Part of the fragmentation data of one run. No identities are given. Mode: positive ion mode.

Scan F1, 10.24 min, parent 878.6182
strong (>30%): 184.0733 264.2678 506.4996 518.4920 519.4974 536.5042 537.5050 860.6174
medium (5-30%): 85.0306 111.1152 265.2696 268.0035 282.2825 521.5103 538.5154 557.5378 690.6538 698.5624

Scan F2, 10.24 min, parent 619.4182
strong (>30%): 559.3991 619.4186
medium (5-30%): 104.1091 124.0896 133.0821 139.0877 143.0802 206.1183 255.2258 448.3374 491.3354 501.4255 509.2213 560.3978 561.4541 562.4465 611.6342 616.4869

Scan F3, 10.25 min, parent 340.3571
strong (>30%): 340.3563
medium (5-30%): 88.0751 95.0868 153.1250 284.2940
weak (<5%): 101.0688 111.0773 116.1044 123.1148 151.1073 152.1158 156.1779 187.1142 227.1388 230.1837 270.3121 277.2501 320.3019

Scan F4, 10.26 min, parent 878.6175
strong (>30%): 184.0726 518.4930 536.5028 537.5026 698.5535
medium (5-30%): 264.2676 265.2671 268.0014 305.9739 483.5340 494.5674 506.4935 519.4962 520.5072 522.6024 556.5243 699.5639 862.6053

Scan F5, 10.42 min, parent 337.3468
strong (>30%): 79.0573 93.0702 99.0468 107.0856 111.0795 120.0552 122.0937 131.0922 132.1047 142.1259 156.1335 173.1349 184.0814 213.1521 213.9247 233.2007 247.0982 280.1490

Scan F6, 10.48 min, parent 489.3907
strong (>30%): 99.0451 118.0942 124.0895 139.0735 149.1323 177.0936 180.1114 192.1096 235.2145 263.1602 291.2141 351.2999 365.1595 381.2332 474.4469 486.4971 487.3114 489.3903

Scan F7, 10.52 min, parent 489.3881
strong (>30%): 76.8738 109.0649 109.1043 126.0190 127.1125 138.1116 148.0854 175.1073 232.1333 308.2997 309.6834 344.3366 441.3739 446.3567 486.4974 487.3531 487.4029 487.4369

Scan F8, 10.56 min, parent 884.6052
strong (>30%): 884.6066
medium (5-30%): 110.0804 133.0844 155.1044 156.1112 184.0750 227.1961 302.3052 305.9829 466.5387 480.5604 494.5726 522.5960 524.6823 537.7946 692.6788 881.6868 882.4856

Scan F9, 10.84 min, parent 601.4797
strong (>30%): 321.2419 601.4794
medium (5-30%): 93.0663 133.0933 137.0995 182.1927 283.2666 286.3125 309.1866 311.2993 322.2431 375.1482 482.5222 580.4791 598.6190 599.4498 599.4956 599.6306

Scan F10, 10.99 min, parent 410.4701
strong (>30%): 410.4729
medium (5-30%): 86.0952 91.0524 109.1033 115.0745 123.0356 125.9812 130.0655 139.1160 150.0270 184.0718 214.2544 228.2520 245.1866 264.2607 339.1311 352.1128 359.3749

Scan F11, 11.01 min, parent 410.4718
strong (>30%): 410.4721
medium (5-30%): 96.0763 104.1052 106.0634 116.9007 122.0873 132.1026 155.1120 165.1601 172.0957 177.1469 184.0745 214.0966 242.2790 254.9149 264.2704 285.3004 332.2952

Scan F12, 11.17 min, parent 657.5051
strong (>30%): 657.5018
medium (5-30%): 86.0988 88.1136 118.0850 122.1002 125.0990 192.1757 207.1324 275.1360 312.2562 337.2700 397.4309 449.4065 470.7794 601.4520 615.3951 654.7060 655.4636

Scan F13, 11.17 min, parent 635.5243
strong (>30%): 97.0998 264.2665 311.2973 337.2724 339.2851 599.5008
medium (5-30%): 121.0998 127.0408 252.2680 268.3057 282.2786 284.2679 334.1306 495.4474 602.6067 619.6135 632.6133 633.6050

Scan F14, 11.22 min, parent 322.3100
strong (>30%): 322.3109
medium (5-30%): 110.0616 110.0825 115.0553 136.0985 138.0861 167.0943 173.1297 179.1099 192.1545 197.1179 207.1098 214.1139 221.0925 250.2109 264.1208 274.1514 320.2942

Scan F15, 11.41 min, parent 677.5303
strong (>30%): 264.2678 282.2797 674.6566 675.4774 675.5058 677.5350
medium (5-30%): 99.1139 184.0733 185.0815 185.1588 252.2657 292.2990 555.4361 557.4716 615.4604 616.4476 617.5092 675.6599

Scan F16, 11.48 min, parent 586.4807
strong (>30%): 586.4796
medium (5-30%): 62.0161 109.1043 113.0977 123.0840 132.1023 147.0495 155.1142 211.0906 227.1809 299.2401 311.2926 397.3517 525.4059 529.4203 530.4089 547.3502 584.6160

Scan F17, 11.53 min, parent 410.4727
strong (>30%): 410.4720
medium (5-30%): 81.0673 86.0934 95.0840 97.0980 124.0831 150.0247 161.1321 189.1131 252.2687 261.2183 264.2728 269.2401 280.1878 313.9593 332.2408 350.2518 351.2474

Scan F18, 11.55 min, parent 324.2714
strong (>30%): 324.2719
medium (5-30%): 97.0743 99.0125 100.0215 103.0388 109.0995 112.0218 137.0764 147.0881 149.0246 170.0829 203.1126 205.1319 208.1838 209.1572 215.1066 279.1501 322.2674

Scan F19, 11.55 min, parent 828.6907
strong (>30%): 184.0723 630.6196
medium (5-30%): 121.1028 185.0788 252.2729 264.2691 265.2734 283.2836 384.3834 618.6078 631.6252 648.6281 649.6308 666.6797 689.6420 810.6902 811.6855
weak (<5%): 162.9562

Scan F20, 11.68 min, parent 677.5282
strong (>30%): 184.0733 264.2672 292.2973 615.4527 674.6638 675.4847 675.6583 677.5323
medium (5-30%): 265.2632 277.1874 282.2789 283.2520 283.2715 293.3016 363.2701 510.5628 617.5024 618.5255

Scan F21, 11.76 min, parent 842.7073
strong (>30%): 184.0737
medium (5-30%): 139.0756 182.1980 183.1975 264.2708 460.9666 522.6159 533.3265 632.6331 644.6289 645.6329 645.7762 656.6045 660.6236 663.6541 780.5889 781.5883 824.6914

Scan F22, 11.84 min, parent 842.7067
strong (>30%): 184.0729 264.2676 644.6332 662.6473 824.7000
medium (5-30%): 121.0986 135.1217 193.1970 247.2476 398.3979 642.6131 643.6129 660.6343 663.6530 780.5956 822.6790 825.7214 839.6577

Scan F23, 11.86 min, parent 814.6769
strong (>30%): 184.0737
medium (5-30%): 185.0751 252.2701 264.2680 265.2702 604.5984 616.6069 617.6084 634.6073 796.6600
weak (<5%): 177.1598 251.1391 253.2634 605.6027 618.6065 619.6162 635.6185 797.6667

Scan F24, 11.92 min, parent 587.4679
strong (>30%): 587.4681
medium (5-30%): 86.0936 109.1016 111.1185 119.0863 121.1011 124.0883 133.0825 150.1395 237.2225 247.2146 305.3036 306.2753 323.3052 529.4213 531.4746 584.6068 585.4699

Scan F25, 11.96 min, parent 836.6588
strong (>30%): 836.6607
medium (5-30%): 164.0150 177.1098 184.0742 185.0773 186.0774 208.0465 244.0986 273.2243 373.3726 419.3225 497.1249 522.5822 599.7811 603.5452 703.6040 780.5883 833.6516

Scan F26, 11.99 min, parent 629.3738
strong (>30%): 629.3806
medium (5-30%): 105.0729 124.0863 124.1274 139.0995 185.1350 240.2413 251.1648 259.2847 265.1041 282.2747 305.2192 313.2679 337.2785 471.4302 497.2686 575.5079 576.5180

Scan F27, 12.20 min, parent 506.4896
strong (>30%): 113.0575 123.1153 127.1484 141.1038 242.2773 250.2534 251.2524 256.2676 258.2817 273.2565 284.2966 294.2545 336.3616 379.3842 445.4341 492.5442 504.4214 504.5146

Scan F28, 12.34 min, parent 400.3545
strong (>30%): 400.3571
medium (5-30%): 82.0761 106.0632 107.0584 118.0920 130.1561 131.0966 145.1825 147.0905 175.1493 209.1284 237.1512 258.2034 259.1904 330.2757 380.3099 398.3521 398.3685

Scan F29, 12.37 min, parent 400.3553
strong (>30%): 400.3567
medium (5-30%): 91.0579 93.0682 106.0645 132.1049 159.1178 171.0928 172.1372 173.1380 184.1325 189.1208 203.1805 216.0814 244.1011 260.1874 275.2316 319.3066 353.1687

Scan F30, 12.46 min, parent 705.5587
strong (>30%): 184.0743 703.5141 705.5550
medium (5-30%): 142.0949 155.0151 173.0798 179.1815 205.1019 220.8528 338.2745 339.2851 373.0913 561.4877 563.5051 630.6616 643.4887 646.5566 702.6832

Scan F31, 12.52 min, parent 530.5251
strong (>30%): 522.5928 523.5995 528.5518
medium (5-30%): 106.0633 110.0721 112.0854 146.0991 167.1033 191.1302 272.2882 430.3474 464.5165 480.5242 524.5989 525.6091 527.4268 527.5294 530.5262

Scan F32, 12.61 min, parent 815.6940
strong (>30%): 184.0739
medium (5-30%): 185.0747 264.2690 282.2810 604.6049 616.5963 635.6254 813.6160 815.7033
weak (<5%): 97.0646 104.0726 172.0043 252.2641 320.0784 601.0664 617.6011 634.6152 813.7294

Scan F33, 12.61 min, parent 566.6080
strong (>30%): 282.3158 520.5765 564.6082
medium (5-30%): 88.0502 127.1171 264.2683 282.2844 283.3154 284.2908 284.3555 285.2982 286.3098 480.5229 506.5668 522.5567 527.4178 563.5300 564.5148

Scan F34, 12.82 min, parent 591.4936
strong (>30%): 264.2692
medium (5-30%): 224.2454 236.2522 252.2669 265.2697 282.2790 292.2959 406.3253 480.5154 529.4639 531.4742 531.4801 558.5550 559.5420 576.5662 577.5843 589.4549 591.4933

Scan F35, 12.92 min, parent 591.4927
strong (>30%): 264.2688 282.2790 591.4969
medium (5-30%): 61.9848 95.0888 139.1447 252.2670 265.2790 308.2964 312.3227 365.1363 529.4216 529.4526 531.4682 588.5038 589.3795 589.4330 589.4679

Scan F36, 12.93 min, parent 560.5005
strong (>30%): 560.5008
medium (5-30%): 89.1109 98.0679 102.0926 175.1430 184.0732 280.2630 282.2827 299.3037 306.2760 318.2455 323.3098 445.3870 543.4155 557.3809 557.4395 558.5548
weak (<5%): 245.1458

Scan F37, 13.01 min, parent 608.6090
strong (>30%): 81.0726 101.0717 139.1510 148.0880 177.0941 268.1745 268.3015 305.2975 308.3420 323.3122 352.3667 508.5449 522.6310 538.2836 571.5401 606.5243 606.5754 606.6495

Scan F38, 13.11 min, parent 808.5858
strong (>30%): 146.9810 184.0741 185.0715 749.5040 808.5905
medium (5-30%): 86.0979 120.9654 184.1061 282.2816 283.2622 291.2284 603.5457 604.5372 605.5489 625.5181 626.5848 750.5015 751.5172

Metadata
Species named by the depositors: Pseudomonas aeruginosa group
Acquired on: maXis
Material: sputum culture in artificial CF medium
Health: cystic fibrosis
Setting: pH 5
Project: WinCF pH Experiments
Tags: cystic fibrosis
